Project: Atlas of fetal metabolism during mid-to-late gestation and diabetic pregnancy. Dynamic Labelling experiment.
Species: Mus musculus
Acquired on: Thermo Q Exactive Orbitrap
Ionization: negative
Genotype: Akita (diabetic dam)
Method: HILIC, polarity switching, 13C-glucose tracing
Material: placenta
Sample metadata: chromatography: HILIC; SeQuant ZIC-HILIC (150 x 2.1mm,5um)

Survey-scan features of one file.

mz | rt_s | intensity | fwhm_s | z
73.679 | 411 | 5.5e4 | 18 | -
176.055 | 411 | 4.1e4 | 16 | -
724.074 | 411 | 3.7e4 | 12 | -
295.092 | 411 | 3.1e4 | 19 | -
177.039 | 411 | 3.1e4 | 62 | -
232.924 | 411 | 3.0e4 | 26 | -
217.118 | 411 | 2.9e4 | 12 | -
84.044 | 411 | 2.6e4 | 21 | -
169.122 | 411 | 2.6e4 | 183 | -
457.166 | 414 | 1.9e5 | 12 | -
276.062 | 414 | 1.5e5 | 12 | -
121.039 | 414 | 1.4e5 | 24 | -
119.033 | 414 | 1.3e5 | 37 | -
283.029 | 414 | 1.2e5 | 34 | -
308.041 | 414 | 1.2e5 | 12 | -
140.070 | 414 | 1.1e5 | 43 | -
99.044 | 414 | 1.0e5 | 15 | -
143.033 | 414 | 1.0e5 | 40 | -
139.006 | 414 | 7.6e4 | 28 | -
671.153 | 414 | 5.4e4 | 15 | -
122.974 | 414 | 4.4e4 | 32 | -
421.156 | 414 | 3.1e4 | 15 | -
417.186 | 414 | 3.1e4 | 18 | -
297.152 | 414 | 2.6e4 | 35 | -
170.100 | 414 | 2.5e4 | 32 | -
240.142 | 414 | 2.2e4 | 26 | -
337.076 | 417 | 1.7e5 | 12 | -
272.088 | 417 | 1.7e5 | 18 | -
144.065 | 417 | 1.5e5 | 12 | -
152.001 | 417 | 1.3e5 | 18 | -
170.045 | 417 | 1.1e5 | 12 | -
361.006 | 417 | 9.0e4 | 34 | -
148.003 | 417 | 6.2e4 | 12 | -
547.167 | 417 | 5.9e4 | 21 | -
152.533 | 417 | 5.5e4 | 24 | -
153.015 | 417 | 4.7e4 | 28 | -
515.108 | 417 | 4.4e4 | 24 | -
127.997 | 417 | 2.3e4 | 53 | -
382.102 | 420 | 8.2e4 | 18 | -
95.012 | 420 | 5.3e4 | 37 | -
339.056 | 420 | 4.7e4 | 12 | -
499.146 | 420 | 4.3e4 | 24 | -
141.015 | 420 | 3.9e4 | 34 | -
185.110 | 420 | 3.2e4 | 35 | -
386.129 | 420 | 3.2e4 | 21 | -
281.248 | 420 | 3.1e4 | 148 | -
143.045 | 420 | 2.6e4 | 21 | -
412.030 | 423 | 1.9e5 | 12 | -
458.150 | 423 | 1.7e5 | 15 | -
359.043 | 423 | 1.6e5 | 12 | -
208.019 | 423 | 1.5e5 | 12 | -
471.103 | 423 | 1.4e5 | 12 | -
184.000 | 423 | 1.2e5 | 12 | -
594.163 | 423 | 9.7e4 | 12 | -
277.047 | 423 | 8.9e4 | 15 | -
326.108 | 423 | 7.2e4 | 15 | -
357.132 | 423 | 6.4e4 | 18 | -
129.031 | 423 | 6.3e4 | 12 | -
204.050 | 423 | 6.1e4 | 12 | -
632.202 | 423 | 5.9e4 | 21 | -
100.039 | 423 | 5.8e4 | 37 | -
831.134 | 423 | 5.2e4 | 12 | -
148.951 | 423 | 3.2e4 | 111 | -
99.924 | 423 | 3.1e4 | 105 | -
335.073 | 426 | 1.8e5 | 12 | -
124.999 | 426 | 1.7e5 | 18 | -
375.133 | 426 | 1.7e5 | 12 | -
185.055 | 426 | 1.5e5 | 15 | -
146.035 | 426 | 1.5e5 | 12 | -
365.114 | 426 | 1.3e5 | 15 | -
260.022 | 426 | 1.2e5 | 15 | -
919.202 | 426 | 1.2e5 | 15 | -
167.010 | 426 | 1.2e5 | 18 | -
321.078 | 426 | 1.2e5 | 18 | -
316.115 | 426 | 1.1e5 | 18 | -
365.134 | 426 | 1.1e5 | 24 | 1
298.112 | 426 | 1.1e5 | 15 | -
556.198 | 426 | 1.0e5 | 12 | -
243.061 | 426 | 1.0e5 | 12 | -
809.151 | 426 | 1.0e5 | 12 | -
300.084 | 426 | 1.0e5 | 18 | -
207.003 | 426 | 9.5e4 | 18 | -
378.071 | 426 | 6.9e4 | 24 | -
493.127 | 426 | 6.8e4 | 21 | -
82.028 | 426 | 6.3e4 | 46 | -
203.066 | 426 | 6.3e4 | 12 | -
146.056 | 426 | 5.7e4 | 18 | -
513.196 | 426 | 5.6e4 | 12 | -
419.097 | 426 | 4.8e4 | 21 | -
578.180 | 426 | 4.6e4 | 12 | -
122.034 | 426 | 4.3e4 | 62 | -
338.072 | 426 | 4.0e4 | 12 | -
141.091 | 426 | 3.3e4 | 847 | -
590.191 | 426 | 3.1e4 | 27 | -
191.055 | 426 | 2.8e4 | 59 | -
186.112 | 426 | 2.6e4 | 850 | -
166.043 | 426 | 2.5e4 | 21 | -
581.194 | 429 | 1.5e5 | 15 | -
219.003 | 429 | 1.2e5 | 18 | -
426.109 | 429 | 1.1e5 | 12 | -
625.158 | 429 | 1.0e5 | 24 | 1
304.114 | 429 | 9.9e4 | 12 | -
128.029 | 429 | 9.5e4 | 21 | -
341.148 | 429 | 9.3e4 | 15 | -
436.157 | 429 | 8.6e4 | 12 | -
212.064 | 429 | 8.3e4 | 12 | -
224.064 | 429 | 7.9e4 | 12 | -
477.143 | 429 | 7.7e4 | 12 | -
102.051 | 429 | 5.4e4 | 30 | -
346.126 | 429 | 5.2e4 | 12 | -
448.121 | 429 | 5.1e4 | 15 | -
192.035 | 429 | 5.0e4 | 12 | -
261.063 | 429 | 4.7e4 | 12 | -
230.019 | 429 | 4.6e4 | 12 | -
423.156 | 429 | 4.2e4 | 12 | -
442.123 | 429 | 4.0e4 | 12 | -
254.988 | 429 | 3.9e4 | 15 | -
89.036 | 429 | 3.3e4 | 15 | -
168.017 | 429 | 3.1e4 | 12 | -
336.059 | 429 | 3.0e4 | 22 | -
127.039 | 429 | 2.0e4 | 30 | -
457.168 | 432 | 1.5e5 | 12 | -
264.108 | 432 | 1.4e5 | 22 | -
471.150 | 432 | 1.1e5 | 12 | -
340.073 | 432 | 1.0e5 | 12 | -
381.131 | 432 | 8.7e4 | 12 | -
124.009 | 432 | 8.7e4 | 12 | -
188.961 | 432 | 8.6e4 | 9 | -
96.998 | 432 | 7.2e4 | 18 | -
442.166 | 432 | 6.6e4 | 15 | -
126.016 | 432 | 6.5e4 | 15 | -
208.999 | 432 | 5.9e4 | 12 | -
141.011 | 432 | 4.9e4 | 15 | -
126.014 | 432 | 4.6e4 | 15 | -
137.988 | 432 | 4.5e4 | 21 | -
294.992 | 432 | 3.8e4 | 34 | -
130.997 | 432 | 3.5e4 | 18 | -
155.106 | 432 | 2.6e4 | 274 | -
469.088 | 436 | 1.6e5 | 12 | -
188.103 | 436 | 1.5e5 | 19 | -
443.138 | 436 | 1.2e5 | 31 | -
280.019 | 436 | 7.6e4 | 12 | -
410.014 | 436 | 6.0e4 | 12 | -
250.062 | 436 | 4.7e4 | 12 | -
214.056 | 436 | 4.5e4 | 19 | -
187.108 | 436 | 3.9e4 | 13 | -
152.979 | 436 | 3.8e4 | 53 | -
243.098 | 436 | 3.7e4 | 15 | -
526.152 | 436 | 3.4e4 | 16 | -
183.040 | 439 | 1.3e5 | 13 | -
145.097 | 439 | 1.2e5 | 19 | -
169.060 | 439 | 7.0e4 | 15 | -
132.022 | 439 | 6.7e4 | 25 | -
195.040 | 439 | 6.5e4 | 9 | -
139.050 | 439 | 5.7e4 | 24 | -
301.965 | 439 | 4.5e4 | 28 | -
287.986 | 439 | 3.3e4 | 22 | -
132.020 | 439 | 3.2e4 | 25 | -
199.133 | 439 | 1.6e4 | 51 | -
369.067 | 442 | 1.8e5 | 15 | -
132.034 | 442 | 1.8e5 | 25 | -
337.062 | 442 | 1.4e5 | 12 | -
345.028 | 442 | 1.3e5 | 12 | -
329.059 | 442 | 1.0e5 | 9 | -
213.016 | 442 | 9.1e4 | 37 | -
142.050 | 442 | 8.8e4 | 28 | -
132.035 | 442 | 7.6e4 | 25 | -
169.985 | 442 | 6.3e4 | 9 | -
175.036 | 442 | 6.0e4 | 16 | -
315.095 | 442 | 5.3e4 | 22 | -
391.049 | 442 | 5.0e4 | 12 | -
132.037 | 442 | 4.9e4 | 15 | -
284.038 | 442 | 4.4e4 | 12 | -
202.119 | 442 | 3.8e4 | 15 | -
576.176 | 442 | 3.1e4 | 12 | -
343.117 | 442 | 3.1e4 | 16 | -
297.242 | 442 | 2.5e4 | 219 | -
151.050 | 442 | 1.6e4 | 35 | -
343.090 | 445 | 1.7e5 | 22 | -
351.093 | 445 | 1.4e5 | 12 | -
208.019 | 445 | 1.3e5 | 15 | -
383.082 | 445 | 1.3e5 | 15 | -
423.028 | 445 | 8.2e4 | 25 | -
196.022 | 445 | 8.2e4 | 12 | -
397.114 | 445 | 7.8e4 | 37 | -
140.010 | 445 | 7.4e4 | 22 | -
410.097 | 445 | 7.0e4 | 25 | -
405.064 | 445 | 6.8e4 | 12 | -
195.005 | 445 | 5.2e4 | 9 | -
225.098 | 445 | 4.6e4 | 19 | -
283.104 | 445 | 3.3e4 | 28 | -
176.934 | 445 | 2.7e4 | 25 | -
215.066 | 445 | 2.1e4 | 22 | -
304.078 | 445 | 1.9e4 | 25 | -
126.904 | 445 | 1.7e4 | 15 | -
140.045 | 445 | 1.6e4 | 55 | -
149.059 | 445 | 1.5e4 | 28 | -
74.989 | 445 | 1.4e4 | 32 | -
382.099 | 448 | 4.8e4 | 16 | -
215.046 | 448 | 3.3e4 | 54 | -
98.972 | 448 | 3.2e4 | 25 | -
451.085 | 448 | 2.9e4 | 12 | -
185.111 | 448 | 2.7e4 | 670 | -
173.081 | 448 | 2.2e4 | 59 | -
269.088 | 448 | 2.2e4 | 22 | -
116.078 | 448 | 1.5e4 | 42 | -
316.033 | 451 | 7.2e4 | 38 | -
294.050 | 451 | 6.1e4 | 9 | -
428.056 | 451 | 4.1e4 | 22 | -
226.995 | 451 | 3.7e4 | 25 | -
84.044 | 451 | 3.1e4 | 19 | -
241.216 | 451 | 2.3e4 | 647 | -
349.119 | 451 | 1.9e4 | 13 | -
108.055 | 451 | 1.7e4 | 68 | -
450.038 | 451 | 1.6e4 | 13 | -
152.010 | 454 | 1.6e5 | 25 | -
203.066 | 454 | 1.2e5 | 32 | -
95.960 | 454 | 1.2e5 | 25 | -
118.950 | 454 | 8.5e4 | 28 | -
80.964 | 454 | 8.3e4 | 42 | -
180.951 | 454 | 6.2e4 | 25 | -
280.035 | 454 | 5.9e4 | 22 | -
136.961 | 454 | 5.1e4 | 25 | -
225.064 | 454 | 4.9e4 | 25 | -
250.092 | 454 | 4.8e4 | 19 | -
211.999 | 454 | 3.6e4 | 19 | -
228.063 | 454 | 3.2e4 | 25 | -
117.054 | 454 | 1.5e4 | 29 | -
128.070 | 454 | 1.5e4 | 28 | -
150.029 | 454 | 1.2e4 | 16 | -
194.003 | 457 | 1.9e5 | 16 | -
331.012 | 457 | 1.1e5 | 9 | -
229.082 | 457 | 1.0e5 | 26 | -
259.976 | 457 | 8.9e4 | 16 | -
299.986 | 457 | 7.9e4 | 16 | -
520.142 | 457 | 5.3e4 | 9 | -
306.049 | 457 | 4.5e4 | 19 | -
359.059 | 457 | 4.2e4 | 16 | -
382.549 | 457 | 4.0e4 | 16 | -
123.901 | 457 | 3.5e4 | 163 | -
299.968 | 457 | 3.2e4 | 16 | -
144.974 | 457 | 2.9e4 | 29 | -
177.077 | 457 | 1.8e4 | 22 | -
164.045 | 457 | 1.8e4 | 26 | -
316.114 | 460 | 8.1e4 | 22 | -
480.182 | 460 | 7.9e4 | 19 | 1
308.098 | 460 | 7.4e4 | 26 | -
236.064 | 460 | 4.1e4 | 22 | -
356.106 | 460 | 4.0e4 | 16 | -
141.065 | 460 | 1.8e4 | 32 | -
766.106 | 460 | 1.7e4 | 13 | -
94.028 | 460 | 1.2e4 | 22 | -
192.987 | 464 | 1.9e5 | 23 | -
239.015 | 464 | 3.8e4 | 26 | -
258.059 | 464 | 3.8e4 | 16 | -
296.085 | 464 | 3.6e4 | 16 | -
254.962 | 464 | 3.5e4 | 13 | -
232.980 | 464 | 2.7e4 | 16 | -
228.931 | 467 | 1.4e5 | 26 | -
196.069 | 467 | 8.4e4 | 16 | -
162.959 | 467 | 8.0e4 | 26 | -
347.999 | 467 | 7.3e4 | 13 | -
140.977 | 467 | 6.3e4 | 45 | -
580.044 | 467 | 4.8e4 | 20 | -
334.895 | 467 | 3.6e4 | 16 | -
294.903 | 467 | 3.4e4 | 20 | -
174.953 | 467 | 3.1e4 | 13 | -
171.959 | 467 | 2.4e4 | 23 | -
498.042 | 467 | 2.4e4 | 13 | -
277.924 | 467 | 2.4e4 | 20 | -
206.949 | 467 | 2.2e4 | 23 | -
184.967 | 467 | 1.6e4 | 26 | -
208.097 | 467 | 1.1e4 | 22 | -
150.033 | 470 | 1.2e5 | 13 | -
416.025 | 470 | 9.7e4 | 20 | -
268.085 | 470 | 9.6e4 | 16 | -
168.023 | 470 | 8.7e4 | 13 | -
188.938 | 470 | 7.7e4 | 26 | -
232.924 | 470 | 7.2e4 | 20 | -
571.080 | 470 | 4.3e4 | 13 | -
445.973 | 470 | 4.3e4 | 13 | -
173.956 | 470 | 4.2e4 | 20 | -
348.140 | 470 | 3.6e4 | 13 | -
155.945 | 470 | 3.3e4 | 20 | -
530.104 | 470 | 2.9e4 | 13 | -
204.912 | 470 | 2.4e4 | 29 | -
244.905 | 470 | 2.3e4 | 13 | -
170.100 | 470 | 2.2e4 | 35 | -
230.021 | 470 | 2.1e4 | 20 | -
258.920 | 470 | 2.0e4 | 26 | -
116.045 | 473 | 1.9e5 | 16 | -
337.054 | 473 | 1.7e5 | 20 | -
345.009 | 473 | 1.5e5 | 20 | -
138.027 | 473 | 5.9e4 | 13 | -
304.033 | 473 | 5.2e4 | 20 | -
366.991 | 473 | 4.9e4 | 13 | -
648.198 | 473 | 4.3e4 | 20 | -
246.145 | 473 | 4.0e4 | 23 | -
302.085 | 473 | 2.6e4 | 13 | -
276.109 | 473 | 2.3e4 | 13 | -
246.967 | 477 | 1.9e5 | 20 | -
192.017 | 477 | 1.7e5 | 20 | -
216.134 | 477 | 1.7e5 | 16 | -
120.979 | 477 | 1.5e5 | 20 | -
313.043 | 477 | 1.1e5 | 20 | -
272.002 | 477 | 8.9e4 | 13 | -
293.984 | 477 | 7.5e4 | 13 | -
248.983 | 477 | 6.5e4 | 10 | -
130.061 | 477 | 5.4e4 | 13 | -
212.961 | 477 | 4.5e4 | 16 | -
201.016 | 477 | 3.1e4 | 13 | -
190.971 | 477 | 2.9e4 | 17 | -
383.118 | 477 | 2.7e4 | 26 | -
160.961 | 477 | 2.5e4 | 30 | -
242.077 | 477 | 2.0e4 | 26 | -
155.070 | 477 | 1.8e4 | 45 | -
127.039 | 477 | 1.7e4 | 56 | -
236.104 | 477 | 1.3e4 | 35 | -
324.944 | 480 | 1.7e5 | 20 | -
253.049 | 480 | 1.5e5 | 26 | -
282.038 | 480 | 1.1e5 | 17 | -
672.018 | 480 | 1.0e5 | 13 | -
171.040 | 480 | 9.5e4 | 23 | -
426.160 | 480 | 9.4e4 | 17 | -
315.040 | 480 | 7.7e4 | 55 | -
194.905 | 480 | 7.5e4 | 36 | -
228.956 | 480 | 6.4e4 | 20 | -
401.004 | 480 | 6.1e4 | 13 | -
343.123 | 480 | 4.0e4 | 23 | -
329.029 | 480 | 3.6e4 | 40 | -
215.066 | 480 | 3.6e4 | 17 | -
644.028 | 480 | 3.2e4 | 14 | -
533.135 | 480 | 2.4e4 | 13 | -
171.076 | 480 | 2.3e4 | 14 | -
183.966 | 480 | 2.1e4 | 865 | -
122.974 | 480 | 1.6e4 | 23 | -
328.980 | 483 | 1.4e5 | 14 | -
635.120 | 483 | 1.3e5 | 17 | -
243.048 | 483 | 1.1e5 | 30 | -
341.108 | 483 | 1.1e5 | 36 | -
427.041 | 483 | 9.1e4 | 17 | -
250.006 | 483 | 8.0e4 | 17 | -
122.023 | 483 | 4.8e4 | 33 | -
306.066 | 483 | 4.0e4 | 13 | -
151.519 | 483 | 3.5e4 | 17 | -
327.984 | 483 | 3.1e4 | 17 | -
489.144 | 483 | 2.7e4 | 29 | -
313.052 | 483 | 2.5e4 | 49 | -
108.044 | 483 | 1.8e4 | 84 | -
769.073 | 487 | 1.6e5 | 17 | -
221.065 | 487 | 1.6e5 | 33 | -
511.105 | 487 | 1.3e5 | 20 | -
791.055 | 487 | 1.2e5 | 13 | -
239.033 | 487 | 9.1e4 | 23 | -
202.071 | 487 | 8.9e4 | 23 | -
396.113 | 487 | 8.2e4 | 30 | -
267.957 | 487 | 7.2e4 | 20 | -
448.112 | 487 | 5.0e4 | 33 | -
281.087 | 487 | 2.6e4 | 20 | -
160.024 | 487 | 2.2e4 | 20 | -
94.976 | 487 | 1.8e4 | 46 | -
136.039 | 487 | 1.7e4 | 134 | -
198.052 | 490 | 1.5e5 | 13 | -
270.967 | 490 | 1.3e5 | 17 | -
263.941 | 490 | 1.2e5 | 23 | -
306.988 | 490 | 1.1e5 | 17 | -
346.976 | 490 | 1.0e5 | 17 | -
201.985 | 490 | 1.0e5 | 20 | -
210.985 | 490 | 8.6e4 | 24 | -
571.126 | 490 | 7.3e4 | 13 | -
487.994 | 490 | 6.8e4 | 13 | -
201.050 | 490 | 6.5e4 | 20 | -
240.017 | 490 | 5.1e4 | 13 | -
377.084 | 490 | 5.1e4 | 33 | -
611.003 | 490 | 4.5e4 | 13 | -
281.952 | 490 | 4.4e4 | 26 | -
228.027 | 490 | 4.1e4 | 24 | -
324.994 | 490 | 3.6e4 | 13 | -
404.103 | 490 | 3.3e4 | 23 | -
323.077 | 490 | 2.8e4 | 20 | -
747.265 | 490 | 2.4e4 | 17 | -
294.082 | 490 | 2.2e4 | 13 | -
215.055 | 490 | 2.1e4 | 46 | -
135.055 | 490 | 1.8e4 | 75 | -
199.060 | 490 | 1.8e4 | 55 | -
239.970 | 490 | 1.7e4 | 20 | -
150.029 | 490 | 1.4e4 | 30 | -
131.070 | 490 | 1.4e4 | 30 | -
94.028 | 490 | 1.4e4 | 33 | -
180.003 | 493 | 1.5e5 | 23 | -
351.098 | 493 | 1.4e5 | 23 | -
589.021 | 493 | 1.4e5 | 13 | -
340.996 | 493 | 1.1e5 | 17 | -
246.072 | 493 | 9.5e4 | 17 | -
290.967 | 493 | 8.3e4 | 17 | -
629.013 | 493 | 7.5e4 | 13 | -
467.089 | 493 | 7.1e4 | 13 | -
607.032 | 493 | 6.4e4 | 13 | -
337.077 | 493 | 6.3e4 | 24 | -
384.965 | 493 | 5.6e4 | 17 | -
